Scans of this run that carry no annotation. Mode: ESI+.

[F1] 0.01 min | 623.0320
125.992:4 204.975:3 247.936:4 269.936:4 287.948:4 289.944:7 290.927:4 291.940:6 311.947:3 329.954:4 331.954:13 333.945:4 351.959:8 352.945:4 353.954:7 373.967:4 391.974:3 393.969:23 395.963:4 411.980:3 413.977:15 415.974:15 416.956:3 455.985:19 457.988:8 475.994:25 477.988:36 478.981:4 540.006:100 541.008:12 558.015:34 559.017:5 623.032:94

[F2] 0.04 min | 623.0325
125.992:4 204.974:3 269.936:4 274.930:3 287.946:5 289.943:7 290.928:6 291.935:5 329.959:5 331.954:12 333.950:4 349.960:4 351.959:8 353.955:5 373.964:5 391.975:5 393.970:22 395.965:5 413.976:17 415.973:14 455.989:21 457.986:7 475.994:23 477.990:38 478.986:5 540.006:100 541.008:12 558.017:37 559.025:4 623.033:89

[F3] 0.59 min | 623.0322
125.992:3 204.974:4 245.938:3 269.938:5 287.944:4 289.941:8 290.929:6 291.941:5 309.951:4 311.948:3 329.959:4 331.953:12 333.948:4 351.959:9 352.942:4 353.951:4 371.969:3 373.957:5 391.974:3 393.970:25 395.967:5 411.985:3 413.974:18 415.973:15 455.986:21 457.984:7 475.992:25 477.989:43 478.984:5 494.003:3 540.007:100 541.010:13 558.017:33 559.023:3 623.032:89

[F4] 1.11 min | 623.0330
125.992:4 204.975:5 269.937:4 287.948:5 289.943:6 290.927:5 292.923:4 311.951:4 331.952:10 333.952:4 349.965:4 351.958:9 352.950:3 353.954:4 373.962:3 393.970:25 395.966:5 413.977:16 415.971:15 455.987:22 457.982:7 475.994:22 477.989:37 478.989:6 540.007:100 541.010:12 558.017:36 559.021:4 623.031:89

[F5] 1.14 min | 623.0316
125.992:4 247.934:5 269.938:6 287.949:5 289.941:7 290.927:5 291.934:4 329.960:5 331.953:13 333.951:6 351.959:8 353.956:6 371.972:4 373.961:6 393.969:27 395.969:4 413.977:17 415.972:17 416.963:4 455.990:23 457.984:8 475.994:23 477.988:41 478.989:6 540.007:100 541.010:14 558.016:36 559.022:5 623.033:98

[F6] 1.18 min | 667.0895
456.001:8 477.983:8 540.001:7 621.860:6 621.941:15 622.032:100 623.015:8 623.055:13

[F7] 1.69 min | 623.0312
125.991:4 269.937:4 287.948:5 289.944:6 290.928:4 291.936:4 292.928:3 329.956:4 331.956:12 333.952:5 351.960:9 353.957:5 373.966:3 391.977:3 393.969:23 395.965:5 413.976:16 415.971:14 455.987:17 457.982:6 475.994:23 477.989:40 478.986:5 540.006:100 541.012:11 558.017:32 559.022:3 623.031:83

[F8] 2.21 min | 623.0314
125.992:4 204.974:4 245.937:3 269.936:7 287.946:6 289.943:8 290.929:5 291.939:5 309.953:3 329.957:5 331.952:13 333.949:5 351.959:10 352.945:4 353.957:5 373.966:6 393.970:23 395.964:5 413.977:16 415.970:16 455.986:21 457.984:8 475.993:26 477.989:40 478.985:6 494.003:4 540.006:100 541.005:11 558.016:35 559.006:3 623.032:95

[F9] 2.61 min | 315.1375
107.087:5 160.083:5 197.127:5 225.099:5 227.073:6 227.115:19 236.075:5 246.813:4 251.123:17 252.128:8 255.112:100 256.116:14 267.115:8 268.115:6 269.107:6 280.906:5 290.994:5 297.107:6 315.135:18

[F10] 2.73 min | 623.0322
204.975:4 245.937:4 269.932:4 274.934:3 287.947:6 289.942:9 290.924:4 291.938:5 309.951:3 329.958:4 331.950:11 333.945:4 351.961:10 353.957:4 373.962:3 393.970:24 395.966:6 413.976:15 415.973:13 455.987:18 457.983:6 475.992:23 477.987:40 478.990:5 540.006:100 541.008:13 558.018:33 559.020:4 623.032:85

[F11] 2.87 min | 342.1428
95.048:4 105.032:100 106.027:41 107.035:4 149.088:4 163.063:4 174.094:11 175.088:19 177.091:4 178.055:4 220.114:8 221.088:6 233.036:5 327.010:4 327.080:11 331.212:7

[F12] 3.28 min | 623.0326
125.991:4 269.938:5 287.945:5 289.947:7 290.926:4 291.939:5 309.951:4 311.946:5 329.959:4 331.952:10 333.952:4 351.958:10 353.955:5 373.968:4 391.974:4 393.968:21 395.966:5 413.975:17 415.973:15 416.958:3 455.988:24 457.985:7 475.993:24 477.989:41 478.989:5 540.007:100 541.011:13 558.018:36 559.019:4 623.031:92

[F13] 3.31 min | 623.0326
125.993:4 204.972:4 269.938:4 287.947:4 289.942:9 290.927:4 291.939:6 311.947:4 331.953:13 333.951:3 349.967:4 351.960:9 352.945:3 353.953:6 373.964:6 393.971:25 395.965:4 413.975:13 415.974:13 455.986:21 457.981:6 475.992:22 477.989:38 478.986:6 540.006:100 541.012:14 558.017:34 559.019:5 623.031:95

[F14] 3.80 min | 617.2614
125.986:7 245.938:8 248.926:8 248.978:7 271.106:10 272.939:7 289.962:7 292.912:12 299.107:16 299.142:10 301.112:8 311.132:23 331.955:13 352.933:8 354.950:7 393.969:29 395.971:9 413.974:16 455.981:15 457.988:8 465.177:8 475.916:10 475.997:21 477.989:28 539.989:63 557.956:7 558.016:27 569.170:7 571.246:7 581.143:10 581.246:100 582.235:55 583.254:14 599.256:41 600.234:18 601.248:8

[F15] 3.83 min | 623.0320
125.990:5 269.940:7 287.948:5 289.943:7 290.927:5 291.940:4 309.952:4 311.949:5 329.959:4 331.954:14 333.952:5 351.959:11 352.946:4 353.953:5 373.963:4 391.973:4 393.970:27 395.965:5 411.984:4 413.975:18 415.971:15 455.988:23 457.981:6 475.992:26 477.990:44 478.992:5 494.008:4 540.006:100 541.011:11 558.018:36 559.018:5 602.025:3 623.031:92

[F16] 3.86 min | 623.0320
125.991:4 204.971:4 245.934:3 269.942:3 287.947:6 289.945:7 290.927:5 291.937:5 292.924:3 309.951:4 329.953:4 331.954:12 333.949:4 349.961:4 351.961:10 352.946:3 353.956:5 371.968:3 373.958:4 391.973:4 393.969:25 395.965:5 411.983:3 413.976:17 415.972:13 455.986:21 457.980:7 475.994:25 477.989:43 478.985:5 494.003:3 540.006:100 541.007:12 558.016:38 559.019:4 623.031:82

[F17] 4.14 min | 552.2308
125.998:4 133.976:3 134.095:4 148.004:7 199.989:4 223.067:5 284.995:4 299.058:11 308.257:10 320.264:4 321.247:5 326.282:4 338.270:7 339.248:4 346.102:3 355.069:5 374.884:4 396.184:3 489.197:3 500.231:3 520.219:3 534.222:12 536.219:5 542.251:4 550.362:6 552.229:100

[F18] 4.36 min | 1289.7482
462.262:3 480.134:2 480.275:100 481.182:2 481.282:42 482.174:2 482.280:8 483.291:3 498.193:7 498.287:68 499.288:20 500.293:7 501.272:2 501.297:2 516.161:3 516.205:5 516.300:84 517.194:2 517.300:31 518.291:8 519.307:3 520.259:3 521.259:2 538.246:3 538.290:4 539.268:2 1013.588:6 1014.576:4 1031.601:24 1032.600:15 1033.501:2 1033.552:3 1033.610:6 1034.536:2 1034.601:2 1035.595:2

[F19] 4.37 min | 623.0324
125.992:4 245.937:4 269.935:5 274.933:3 287.948:5 289.944:8 290.927:4 291.940:5 311.947:3 329.958:4 331.954:14 333.946:4 351.960:10 352.944:3 353.954:5 373.965:5 391.972:4 393.969:23 395.966:5 411.980:4 413.976:16 415.972:16 416.964:3 455.988:21 457.981:5 475.993:25 477.989:43 478.983:5 540.006:100 541.010:12 558.017:33 559.021:3 623.031:92

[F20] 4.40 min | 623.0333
204.977:3 269.938:5 287.948:5 289.943:7 290.927:4 291.936:4 292.924:3 309.951:3 311.947:5 329.958:5 331.955:12 333.947:4 349.967:3 351.958:9 352.944:5 353.954:5 373.962:4 393.971:23 395.965:5 411.980:4 413.977:15 415.972:14 455.988:22 456.988:3 457.981:8 475.995:24 477.990:37 478.985:5 540.007:100 541.009:12 558.018:30 559.011:4 623.033:85

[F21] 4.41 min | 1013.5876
126.022:4 201.162:2 208.062:1 215.178:1 224.054:1 309.251:1 337.251:4 338.262:1 355.257:2 370.167:2 462.164:1 462.267:10 463.257:4 480.279:100 481.182:3 481.282:25 482.280:7 483.275:1 498.288:12 499.287:7 500.261:1 500.306:2 516.284:1 518.289:1 520.275:3 542.265:2 560.231:1 995.577:1

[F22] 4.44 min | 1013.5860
126.023:8 175.103:4 188.075:3 201.166:4 208.062:4 264.087:3 305.142:4 337.233:6 398.200:4 462.132:4 462.264:14 480.164:6 480.274:100 481.154:3 481.277:28 482.271:21 483.281:6 496.267:5 498.281:10 499.288:4 500.277:5 503.261:5 520.262:7 550.166:4 561.264:5 836.870:4 943.802:3

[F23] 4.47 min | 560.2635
109.097:3 203.982:6 298.097:3 307.236:3 311.131:3 518.215:5 543.276:4 554.252:7 557.252:3 558.242:8 560.260:100

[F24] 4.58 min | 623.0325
269.934:5 287.946:4 289.940:7 290.925:4 291.937:4 329.959:4 331.952:11 333.948:4 351.958:8 353.956:5 373.962:4 393.971:22 395.968:4 413.976:15 415.973:13 455.989:17 457.981:6 475.993:22 477.989:39 478.984:5 540.005:96 541.010:12 558.018:32 559.019:4 623.032:100

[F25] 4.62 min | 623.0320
125.991:4 269.939:5 274.933:3 287.947:5 289.941:8 290.928:4 291.939:5 311.948:3 329.958:5 331.954:13 333.949:3 351.959:9 352.946:3 353.957:5 373.961:4 391.973:3 393.969:22 395.966:5 413.976:16 415.972:15 455.987:21 457.983:7 475.992:23 477.990:39 478.985:5 540.006:100 541.008:12 558.017:35 559.020:5 623.032:88

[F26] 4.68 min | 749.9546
126.023:1 149.132:1 201.164:2 208.063:2 288.118:1 339.266:4 340.272:1 464.281:100 465.285:32 466.283:9 467.290:2 482.291:11 483.292:4 484.294:1 500.302:2

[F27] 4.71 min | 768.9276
148.003:2 161.136:2 175.116:2 175.152:2 202.169:1 208.063:3 215.179:3 302.137:2 314.141:2 321.247:2 339.267:7 354.171:2 358.194:2 464.282:100 465.189:1 465.289:26 466.286:8 482.298:12 483.294:2 486.264:9 487.274:2 500.214:1 500.311:2 502.242:7 503.229:2 504.274:13 505.240:1 505.276:3 520.237:3 521.247:1 522.148:2 522.282:29 523.285:8 524.284:2 538.251:2 544.278:2

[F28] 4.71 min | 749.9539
126.022:2 161.130:2 175.148:1 201.165:3 208.065:3 215.181:2 288.127:2 316.164:1 339.206:1 339.272:4 340.271:1 382.209:1 464.282:100 465.164:1 465.283:31 466.285:9 467.283:2 482.294:11 483.300:3 484.289:2 500.302:3 538.240:1

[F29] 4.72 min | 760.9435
126.024:3 147.997:5 175.144:3 184.071:2 189.159:2 201.162:2 202.174:2 208.051:2 299.039:2 321.261:2 339.275:5 354.173:2 464.139:3 464.284:100 465.177:2 465.285:31 466.286:15 467.295:2 480.273:2 482.287:14 483.288:6 486.264:23 487.270:7 488.269:4 500.297:2 504.220:7 504.277:31 505.272:11 506.284:6 522.145:2 522.286:64 523.199:4 523.291:24 524.293:5 525.294:3 639.899:2

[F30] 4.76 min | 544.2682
126.012:2 196.107:2 202.164:2 242.013:1 244.025:2 253.101:2 464.291:3 465.310:2 500.149:1 502.214:3 503.238:2 506.222:2 508.228:3 518.181:2 518.211:3 520.251:2 521.234:1 524.221:2 524.257:2 526.168:2 526.206:2 526.259:8 527.265:2 542.198:2 542.261:4 544.267:100

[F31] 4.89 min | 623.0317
125.991:5 204.972:3 267.944:4 269.935:4 274.931:4 287.948:5 289.943:7 290.925:5 291.938:7 309.955:4 311.948:4 329.957:5 331.953:12 333.949:5 349.966:4 351.962:11 352.948:4 353.956:5 371.969:3 373.960:4 391.977:3 393.971:29 395.961:4 413.977:17 415.972:13 416.958:3 455.988:21 457.978:7 475.990:20 477.989:44 478.976:6 540.006:100 541.013:12 558.015:32 559.021:4 623.032:87

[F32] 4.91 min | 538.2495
148.003:33 153.092:4 171.099:5 187.096:5 272.925:5 284.115:4 292.097:5 359.242:5 379.276:5 422.159:5 459.333:5 502.188:12 502.260:8 503.255:9 504.269:7 520.122:6 520.238:18 521.242:12 522.270:5 538.249:100

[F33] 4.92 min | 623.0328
125.992:5 245.939:5 247.933:4 269.936:6 274.937:4 287.950:4 289.943:8 290.928:4 291.941:4 311.945:4 329.959:5 331.953:13 333.950:4 349.965:3 351.959:8 353.954:5 373.960:6 393.968:24 395.964:4 413.976:18 415.972:14 455.987:21 457.978:6 475.993:21 477.986:36 478.985:5 540.007:100 541.010:13 558.018:34 559.022:5 623.032:91

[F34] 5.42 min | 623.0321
125.992:4 245.939:5 268.983:3 269.934:7 287.948:7 289.944:6 290.925:5 291.941:5 311.945:5 329.952:5 331.951:13 333.952:6 349.965:3 351.959:11 352.945:4 353.953:5 393.970:20 395.965:5 413.973:17 415.969:15 416.953:3 455.987:19 457.978:9 475.992:24 477.988:40 478.981:4 495.990:4 540.005:100 541.006:14 558.016:37 559.015:4 623.031:93

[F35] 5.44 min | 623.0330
125.991:4 204.975:4 243.937:3 248.985:3 269.938:5 287.948:6 289.941:9 290.928:4 291.938:4 309.954:3 329.958:6 331.951:13 333.941:4 351.961:11 352.946:4 353.951:5 354.936:3 373.963:4 393.968:26 395.966:5 411.983:6 413.977:18 414.968:4 415.973:15 416.949:3 455.989:19 457.988:7 475.992:26 477.990:41 478.992:6 493.995:4 540.005:100 541.009:12 558.018:38 559.010:6 623.032:94

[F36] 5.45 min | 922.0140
230.932:2 282.277:27 283.286:12 300.287:4 580.258:2 586.317:4 587.305:3 622.082:3 677.975:2 706.285:2 789.978:3 790.990:3 922.013:100

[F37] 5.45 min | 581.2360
227.117:16 251.113:58 271.107:17 282.278:28 283.110:16 295.107:35 296.120:17 297.123:70 299.123:16 315.143:22 341.149:16 344.174:18 368.145:14 387.167:18 402.159:22 462.187:16 462.215:28 463.200:100 464.214:75 476.190:17 491.246:16 508.219:21 520.231:16 521.211:40 522.221:52 523.216:28 536.229:16 537.249:62 538.244:22 539.265:15 544.275:54 545.185:17 562.286:93 563.257:22 564.246:22 564.317:16

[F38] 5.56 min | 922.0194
159.064:3 282.277:18 327.042:3 441.328:5 484.765:3 561.286:3 584.237:3 769.952:3 789.977:5 922.015:100

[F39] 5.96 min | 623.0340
125.993:5 206.969:3 245.936:4 269.934:6 287.946:5 289.941:9 290.930:7 291.942:5 311.944:4 329.960:9 331.954:15 333.948:4 349.960:5 351.960:11 353.953:8 371.970:4 373.971:5 393.970:24 395.968:5 413.974:17 414.964:4 415.974:18 416.961:4 455.985:23 457.984:8 475.994:27 477.988:45 478.983:6 539.874:4 540.006:100 541.006:14 558.019:42 559.024:5 602.022:4 623.032:93

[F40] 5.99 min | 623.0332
125.991:4 269.936:4 274.931:4 287.948:6 289.943:7 290.926:6 291.940:7 292.921:4 309.951:4 329.957:5 331.953:13 333.952:5 351.961:9 352.949:4 353.956:7 373.963:4 393.971:25 395.959:6 411.984:4 413.979:19 415.974:12 455.983:21 457.983:6 475.991:24 476.998:4 477.990:35 478.993:4 494.003:3 539.901:4 540.006:100 541.011:11 542.000:3 558.017:39 559.016:4 623.032:86

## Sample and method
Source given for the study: animalia
MS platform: maXis
Preparation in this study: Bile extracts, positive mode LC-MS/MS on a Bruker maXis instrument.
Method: positive mode LC-MS/MS, maXis
Material: bile
Project: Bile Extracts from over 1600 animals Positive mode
